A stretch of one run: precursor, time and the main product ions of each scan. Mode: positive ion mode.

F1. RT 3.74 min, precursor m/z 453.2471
top (> 50 %): m/z 453.2471
high (20–50 %): m/z 451.2619
mid (5–20 %): m/z 450.2911 / 149.0553 / 195.1292 / 109.0589 / 401.3108 / 197.1286 / 247.1645
low (≤ 5 %): m/z 358.1743 / 400.2437 / 433.2986 / 143.1024 / 222.1522

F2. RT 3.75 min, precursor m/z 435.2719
top (> 50 %): m/z 435.2730
mid (5–20 %): m/z 433.2573
low (≤ 5 %): m/z 433.2214 / 149.0291 / 217.0833 / 319.1863 / 281.2787 / 267.1560 / 333.2041 / 373.2740 / 399.2635 / 275.1329 / 317.0558 / 157.0837

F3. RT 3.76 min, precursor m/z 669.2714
top (> 50 %): m/z 669.2740 / 337.1035 / 353.0985
high (20–50 %): m/z 667.3625 / 666.4420
mid (5–20 %): m/z 609.2480 / 667.4439 / 665.4560 / 666.3680 / 489.2122 / 609.2801 / 629.2273 / 291.1954 / 274.2760

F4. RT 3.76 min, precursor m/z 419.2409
top (> 50 %): m/z 419.2428
mid (5–20 %): m/z 417.2627 / 417.2292 / 125.0908 / 345.1602 / 383.1411 / 399.2280
low (≤ 5 %): m/z 303.1577 / 189.1101 / 251.1793 / 291.2081 / 289.1755 / 318.1257 / 349.2310

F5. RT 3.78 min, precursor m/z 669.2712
top (> 50 %): m/z 669.2757
mid (5–20 %): m/z 667.3679 / 666.3217 / 667.3225 / 609.2498 / 610.2563 / 337.1089 / 489.2266 / 409.1532 / 549.2330 / 666.4468 / 355.2428 / 384.2057 / 667.4197

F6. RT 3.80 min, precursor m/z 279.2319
top (> 50 %): m/z 279.2341
high (20–50 %): m/z 277.1773 / 95.0807 / 167.1030
mid (5–20 %): m/z 113.0935 / 123.1109 / 109.0975 / 233.2223 / 105.0293 / 178.1242 / 121.0996 / 207.0577 / 101.0544 / 198.0315

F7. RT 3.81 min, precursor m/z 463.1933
top (> 50 %): m/z 463.1927
mid (5–20 %): m/z 461.2907 / 280.2630 / 195.1023 / 460.3344 / 251.1257 / 347.1077
low (≤ 5 %): m/z 461.2072 / 149.0530 / 303.1382 / 443.2775 / 123.0387 / 445.3039 / 325.1729

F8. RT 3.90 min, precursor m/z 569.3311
top (> 50 %): m/z 569.3342 / 567.3441
high (20–50 %): m/z 567.2781 / 261.1190 / 566.3981 / 567.2452 / 291.1891
mid (5–20 %): m/z 566.3608 / 211.1100 / 339.1192 / 365.2249 / 227.1295 / 265.1474 / 201.1777

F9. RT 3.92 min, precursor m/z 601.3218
top (> 50 %): m/z 583.3127 / 227.1257 / 413.2151
high (20–50 %): m/z 365.1323 / 397.2233 / 584.3115 / 599.3145 / 599.3527 / 337.0926
mid (5–20 %): m/z 565.3105 / 414.2301 / 139.0680 / 337.1207 / 245.1352

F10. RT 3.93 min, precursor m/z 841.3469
top (> 50 %): m/z 841.3430
mid (5–20 %): m/z 781.3163 / 782.3273 / 721.3171 / 839.4781
low (≤ 5 %): m/z 531.2538 / 839.3212 / 839.4310 / 602.2698 / 349.2048 / 193.1024 / 837.4635 / 498.2379 / 661.2836

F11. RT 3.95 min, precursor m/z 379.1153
top (> 50 %): m/z 379.1150
mid (5–20 %): m/z 377.2303 / 377.1831 / 361.2287
low (≤ 5 %): m/z 254.1274 / 251.1277 / 177.0078 / 377.1294 / 184.1207 / 133.0570 / 155.1078 / 245.1414 / 343.2387 / 140.0886

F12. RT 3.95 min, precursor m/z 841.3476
top (> 50 %): m/z 841.3442
high (20–50 %): m/z 781.3240
mid (5–20 %): m/z 721.2994 / 839.4045 / 782.3352
low (≤ 5 %): m/z 541.2733 / 722.3037 / 279.1746 / 783.3391 / 399.2147 / 465.2520 / 837.4481 / 422.2379 / 839.4734

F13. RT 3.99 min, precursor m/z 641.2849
top (> 50 %): m/z 641.2841
high (20–50 %): m/z 453.1816
mid (5–20 %): m/z 639.3318 / 227.1263 / 471.1897 / 337.1057 / 189.1105 / 472.2010 / 227.0651
low (≤ 5 %): m/z 454.1843 / 207.1369 / 638.3162 / 179.1853 / 329.1649

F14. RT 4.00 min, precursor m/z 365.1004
top (> 50 %): m/z 363.2105 / 363.1821 / 363.2566
high (20–50 %): m/z 180.9850 / 211.0905 / 159.0974 / 121.0937 / 358.0508 / 275.1752 / 227.0515 / 276.1640 / 347.1855 / 147.1211 / 244.1057

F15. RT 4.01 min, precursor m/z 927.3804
top (> 50 %): m/z 927.3819
mid (5–20 %): m/z 867.3605 / 808.3401 / 868.3923 / 868.3579
low (≤ 5 %): m/z 437.1911 / 305.1888 / 268.2611 / 747.2944 / 81.0292 / 643.5183 / 923.4266 / 869.3649 / 517.2629

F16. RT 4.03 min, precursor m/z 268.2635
top (> 50 %): m/z 268.2637
low (≤ 5 %): m/z 211.2190 / 251.1976 / 173.1278 / 203.1101 / 130.0521 / 223.1633 / 245.0933 / 175.1463 / 111.1096 / 153.1303 / 212.2111 / 231.2168 / 123.0769

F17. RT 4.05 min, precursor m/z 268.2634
top (> 50 %): m/z 268.2643
high (20–50 %): m/z 251.2000
mid (5–20 %): m/z 199.0962 / 229.0679 / 125.0907 / 243.0740 / 139.0290 / 201.0110 / 99.0777 / 153.0883 / 83.0793 / 139.0082 / 184.0343 / 217.0357

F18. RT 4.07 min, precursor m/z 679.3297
top (> 50 %): m/z 365.1364
high (20–50 %): m/z 679.3236 / 337.1047
mid (5–20 %): m/z 366.1392 / 338.1114 / 677.4219 / 367.1594 / 351.1596 / 676.4504 / 385.1461
low (≤ 5 %): m/z 333.2166 / 677.3129 / 367.2442 / 335.2202

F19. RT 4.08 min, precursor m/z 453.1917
top (> 50 %): m/z 453.1933
high (20–50 %): m/z 451.2658 / 451.3031
mid (5–20 %): m/z 252.0654 / 169.1343 / 296.1057 / 164.0824 / 335.2161 / 209.1186 / 287.0722 / 365.1508 / 180.0823 / 340.2036 / 325.1613

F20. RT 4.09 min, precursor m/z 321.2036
top (> 50 %): m/z 321.2051
mid (5–20 %): m/z 301.0839 / 230.1272 / 255.1208 / 289.1339 / 319.1903 / 248.1521 / 255.0433 / 190.1687 / 176.0922 / 181.0828 / 124.1055 / 255.2886 / 85.0579

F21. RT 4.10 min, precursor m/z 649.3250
top (> 50 %): m/z 337.1048
high (20–50 %): m/z 335.2181
mid (5–20 %): m/z 338.1060 / 649.3253 / 646.4209 / 336.2242 / 337.2349 / 333.2016
low (≤ 5 %): m/z 647.3768 / 647.4120 / 645.4148 / 647.3395 / 436.2208 / 347.1697

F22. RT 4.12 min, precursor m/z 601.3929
top (> 50 %): m/z 601.3887
mid (5–20 %): m/z 365.1396 / 366.1400 / 227.1269 / 599.3716 / 268.2593 / 599.3245 / 259.1155 / 189.1087 / 245.1330 / 599.2819 / 583.3228 / 311.1217 / 261.1046

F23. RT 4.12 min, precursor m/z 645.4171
top (> 50 %): m/z 645.4177
high (20–50 %): m/z 337.1038 / 335.2196
mid (5–20 %): m/z 643.3380 / 643.3881 / 569.3345 / 331.1775 / 259.1086 / 504.2475
low (≤ 5 %): m/z 628.4205 / 335.1828 / 333.2005 / 437.2436 / 441.2561

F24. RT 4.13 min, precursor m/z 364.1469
top (> 50 %): m/z 341.1335 / 323.1137
high (20–50 %): m/z 213.1763 / 344.2432 / 362.1961 / 183.0733 / 362.3139 / 119.0662 / 173.1338 / 136.9177 / 249.1507 / 205.1624 / 81.0647 / 218.1702

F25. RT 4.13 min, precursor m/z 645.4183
top (> 50 %): m/z 645.4124
high (20–50 %): m/z 337.1079 / 335.2127
mid (5–20 %): m/z 273.1525 / 195.0664 / 643.3625 / 643.4172 / 403.2842 / 434.7061 / 225.1508 / 360.2085 / 437.2491 / 178.1108 / 377.2623

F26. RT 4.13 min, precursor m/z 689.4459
top (> 50 %): m/z 689.4472
mid (5–20 %): m/z 499.2935 / 687.4526 / 367.3318 / 573.3019 / 206.1359 / 155.1487 / 209.1514 / 687.3179 / 191.1310 / 373.1895 / 375.2292 / 535.3266 / 111.0678

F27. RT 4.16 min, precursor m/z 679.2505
top (> 50 %): m/z 365.1362 / 337.1060
high (20–50 %): m/z 366.1394
mid (5–20 %): m/z 635.1886 / 365.2335 / 338.1163 / 363.2215 / 367.1486
low (≤ 5 %): m/z 677.3953 / 367.2083 / 636.1870 / 283.0266 / 339.1119 / 149.0533

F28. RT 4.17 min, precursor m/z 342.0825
top (> 50 %): m/z 149.0577 / 283.0250 / 105.0295
mid (5–20 %): m/z 342.0837 / 163.0728 / 239.0006 / 284.0296 / 285.0289 / 150.0608 / 265.0169 / 106.0325 / 212.9842 / 340.1169 / 281.0312

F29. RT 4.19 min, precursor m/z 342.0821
top (> 50 %): m/z 149.0572 / 283.0267 / 105.0296
mid (5–20 %): m/z 265.0150 / 342.0835 / 239.0000 / 163.0733 / 284.0311 / 285.0265 / 281.0292 / 150.0607 / 340.1158 / 194.9734 / 267.0152

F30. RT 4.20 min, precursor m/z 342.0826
top (> 50 %): m/z 149.0573 / 105.0295 / 283.0269
high (20–50 %): m/z 163.0744
mid (5–20 %): m/z 285.0274 / 150.0626 / 340.1099 / 340.2583 / 342.0867 / 281.0320 / 238.9985 / 284.0342 / 212.9802 / 106.0312

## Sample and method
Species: Homo sapiens
Instrument: maXis
Sample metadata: clinical group: healthy; material: skin
Title: DrugMetabolism
Keywords: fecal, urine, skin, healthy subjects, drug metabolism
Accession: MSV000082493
